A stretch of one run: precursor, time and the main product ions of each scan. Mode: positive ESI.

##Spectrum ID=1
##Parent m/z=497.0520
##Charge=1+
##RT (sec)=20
316.988: 100
334.997: 74
214.964: 33
196.953: 13
244.973: 11
274.977: 9
226.964: 9
256.973: 6
170.997: 6
172.953: 6
358.015: 5
158.997: 3
232.972: 3
189.007: 3
177.007: 3
154.942: 2
298.976: 2
98.976: 2
//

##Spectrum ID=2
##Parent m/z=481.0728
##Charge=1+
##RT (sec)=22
301.008: 100
319.019: 43
198.986: 25
258.999: 10
228.988: 8
240.993: 7
216.997: 6
224.991: 4
334.996: 4
342.037: 4
180.974: 4
282.998: 4
185.029: 3
161.030: 3
173.030: 3
316.988: 3
155.020: 3
251.840: 2
//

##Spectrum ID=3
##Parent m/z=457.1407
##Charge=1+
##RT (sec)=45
297.032: 100
315.042: 49
217.074: 27
199.064: 22
279.022: 6
338.060: 5
235.087: 5
327.937: 4
362.673: 4
384.024: 4
410.092: 4
112.922: 4
126.957: 4
102.985: 4
225.957: 4
163.903: 3
//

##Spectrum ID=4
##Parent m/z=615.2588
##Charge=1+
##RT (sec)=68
319.124: 100
191.040: 44
233.052: 11
615.255: 9
342.258: 6
56.021: 4
//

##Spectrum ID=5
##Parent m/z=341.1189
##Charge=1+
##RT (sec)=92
341.119: 100
323.146: 9
251.130: 6
205.038: 5
110.132: 4
//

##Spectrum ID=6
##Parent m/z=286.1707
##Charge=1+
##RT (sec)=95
286.171: 100
254.090: 12
268.160: 11
104.108: 10
244.975: 9
273.720: 6
56.946: 4
//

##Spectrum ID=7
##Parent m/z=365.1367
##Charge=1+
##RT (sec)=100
365.136: 100
347.168: 48
54.912: 4
66.042: 4
//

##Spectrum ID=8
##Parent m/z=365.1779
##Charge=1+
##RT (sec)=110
347.168: 100
365.179: 74
72.036: 3
81.079: 3
56.901: 3
//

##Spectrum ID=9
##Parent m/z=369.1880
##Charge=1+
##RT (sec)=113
369.190: 100
338.212: 4
216.885: 4
138.007: 3
63.008: 2
//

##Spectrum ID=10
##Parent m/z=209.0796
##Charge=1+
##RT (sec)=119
209.080: 100
178.063: 93
194.058: 67
166.063: 33
181.086: 26
179.034: 16
151.076: 7
163.039: 5
136.052: 3
121.065: 3
179.070: 3
203.938: 2
149.060: 2
151.039: 2
191.107: 1
149.096: 1
123.081: 1
91.054: 1
//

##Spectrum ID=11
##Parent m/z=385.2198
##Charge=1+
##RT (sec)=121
385.221: 100
237.028: 12
167.070: 10
367.211: 9
102.891: 4
//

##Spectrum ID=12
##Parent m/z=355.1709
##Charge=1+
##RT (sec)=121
355.175: 100
95.049: 14
70.065: 7
337.127: 6
329.692: 6
337.168: 6
98.898: 6
345.718: 5
130.088: 5
68.082: 4
68.077: 4
//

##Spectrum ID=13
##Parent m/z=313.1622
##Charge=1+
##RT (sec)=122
313.163: 100
295.153: 10
201.043: 10
188.070: 5
181.049: 5
117.153: 4
223.132: 4
208.088: 4
70.066: 3
84.081: 3
117.144: 3
//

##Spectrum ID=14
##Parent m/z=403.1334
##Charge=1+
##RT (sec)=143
403.134: 100
339.135: 94
251.101: 29
293.147: 19
86.097: 14
167.056: 12
238.093: 8
183.066: 6
175.838: 5
237.924: 5
//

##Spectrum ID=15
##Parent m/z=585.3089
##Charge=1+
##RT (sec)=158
585.309: 100
567.300: 44
181.050: 13
210.268: 7
88.883: 6
100.068: 6
//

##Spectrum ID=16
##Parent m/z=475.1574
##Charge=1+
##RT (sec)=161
475.162: 100
445.149: 19
248.065: 15
250.081: 11
89.060: 7
205.046: 7
271.110: 6
151.039: 6
196.911: 5
92.937: 5
65.966: 4
//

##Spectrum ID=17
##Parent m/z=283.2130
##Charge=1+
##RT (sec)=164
70.066: 100
112.087: 72
283.213: 17
181.050: 2
//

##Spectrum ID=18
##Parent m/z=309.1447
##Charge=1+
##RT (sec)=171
309.142: 100
139.050: 24
71.086: 22
99.081: 13
291.133: 10
121.040: 3
99.044: 2
125.096: 2
205.122: 2
109.065: 2
81.070: 1
273.123: 1
107.086: 1
291.193: 1
127.112: 1
67.055: 1
265.154: 1
71.050: 1
//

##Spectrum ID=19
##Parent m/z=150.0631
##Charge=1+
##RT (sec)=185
150.063: 100
106.037: 63
105.034: 19
96.052: 2
95.049: 1
//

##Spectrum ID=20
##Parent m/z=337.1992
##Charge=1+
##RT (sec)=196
337.199: 100
109.065: 2
319.152: 2
319.190: 2
99.044: 2
123.080: 2
107.086: 2
135.080: 2
93.070: 2
95.049: 2
111.080: 2
149.096: 2
301.177: 1
97.065: 1
293.173: 1
178.064: 1
107.049: 1
167.107: 1
//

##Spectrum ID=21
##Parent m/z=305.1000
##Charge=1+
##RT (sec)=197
305.100: 100
135.081: 7
287.165: 7
95.049: 5
107.085: 4
123.081: 4
99.044: 4
159.117: 4
269.154: 3
155.107: 3
161.097: 3
149.096: 3
71.050: 3
287.201: 3
133.101: 3
79.055: 3
245.069: 3
95.085: 3
//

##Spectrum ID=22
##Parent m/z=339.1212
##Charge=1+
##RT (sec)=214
339.121: 100
127.112: 8
95.086: 8
125.096: 7
71.049: 6
99.044: 6
321.168: 6
303.160: 6
155.107: 6
303.196: 5
107.086: 5
135.081: 5
81.070: 4
153.092: 4
105.071: 4
109.065: 4
151.075: 4
149.096: 4
//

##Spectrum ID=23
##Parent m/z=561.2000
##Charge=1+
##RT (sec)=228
323.080: 100
295.085: 52
197.012: 49
215.023: 21
313.096: 15
341.092: 13
179.002: 7
89.060: 6
515.194: 5
277.075: 4
189.044: 3
237.044: 3
107.086: 3
81.070: 2
207.881: 2
295.052: 2
191.059: 2
91.055: 2
//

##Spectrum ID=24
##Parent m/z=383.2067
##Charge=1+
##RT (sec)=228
383.204: 100
83.086: 69
175.097: 56
125.096: 55
189.112: 53
97.101: 46
111.081: 38
157.086: 30
227.127: 22
245.139: 22
55.055: 21
213.112: 21
67.055: 21
107.086: 19
139.076: 19
93.070: 15
231.123: 15
95.086: 14
//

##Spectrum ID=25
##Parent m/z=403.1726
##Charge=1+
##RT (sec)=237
403.169: 100
233.078: 5
125.096: 4
109.101: 4
95.085: 4
135.080: 3
107.085: 3
159.116: 3
133.101: 3
127.075: 3
247.094: 3
270.241: 3
121.101: 3
139.925: 3
81.070: 3
167.069: 2
345.168: 2
93.069: 2
//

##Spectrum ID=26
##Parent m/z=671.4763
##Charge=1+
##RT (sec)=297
373.226: 100
355.217: 26
357.148: 17
391.237: 11
396.245: 7
337.105: 7
671.475: 7
374.233: 6
149.060: 5
355.151: 5
337.203: 5
89.060: 5
305.210: 4
85.867: 4
211.751: 3
449.345: 3
120.138: 3
82.098: 3
//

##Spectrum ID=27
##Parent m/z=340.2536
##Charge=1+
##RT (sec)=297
340.254: 100
298.274: 4
149.059: 4
150.063: 3
81.070: 3
280.264: 2
322.239: 2
69.070: 2
93.070: 1
96.931: 1
71.086: 1
274.837: 1
83.086: 1
115.087: 1
97.955: 1
60.045: 1
55.009: 1
//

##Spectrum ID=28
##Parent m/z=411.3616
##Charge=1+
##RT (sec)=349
411.367: 100
81.070: 33
95.086: 28
393.353: 21
324.282: 20
159.117: 20
109.101: 19
121.101: 19
107.086: 18
69.070: 16
133.101: 16
71.086: 15
147.117: 14
135.117: 13
157.101: 13
123.117: 12
83.086: 12
171.117: 12
//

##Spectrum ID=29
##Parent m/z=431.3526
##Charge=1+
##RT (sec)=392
431.357: 100
81.070: 79
95.086: 60
413.343: 52
135.117: 42
69.070: 41
97.101: 35
121.101: 34
275.274: 34
107.085: 33
83.086: 32
71.086: 32
57.070: 28
109.101: 28
85.101: 26
385.347: 26
93.070: 26
163.149: 22
//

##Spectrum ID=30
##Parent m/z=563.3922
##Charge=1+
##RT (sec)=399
207.136: 100
165.089: 27
207.100: 26
251.126: 24
124.050: 20
267.157: 18
249.146: 17
221.115: 12
337.234: 8
563.392: 7
208.107: 6
266.149: 5
298.138: 2
149.094: 2
163.074: 2
206.128: 2
365.268: 1
349.232: 1
//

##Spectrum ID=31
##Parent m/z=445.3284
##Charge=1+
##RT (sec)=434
445.327: 100
69.070: 11
107.085: 10
71.086: 9
427.354: 8
81.070: 8
85.101: 8
287.199: 7
57.070: 7
83.086: 7
95.085: 7
121.101: 6
97.101: 6
109.101: 6
409.345: 6
111.116: 6
135.116: 5
145.101: 5
//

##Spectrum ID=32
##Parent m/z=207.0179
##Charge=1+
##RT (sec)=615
115.964: 100
133.975: 42
184.002: 15
165.991: 7
156.991: 7
116.972: 5
138.980: 2
142.975: 2
165.114: 1
207.018: 1
102.956: 1
74.938: 1
//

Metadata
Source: Homo sapiens
Acquired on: Q Exactive
Extract: ethanol-water (1:1)
Clinical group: Staphylococcus aureus device infection
Treatment: bacteriophage therapy with antibiotics
Method: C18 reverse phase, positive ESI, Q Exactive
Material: skin swab
Time: day 15
Title: Bacteriophage
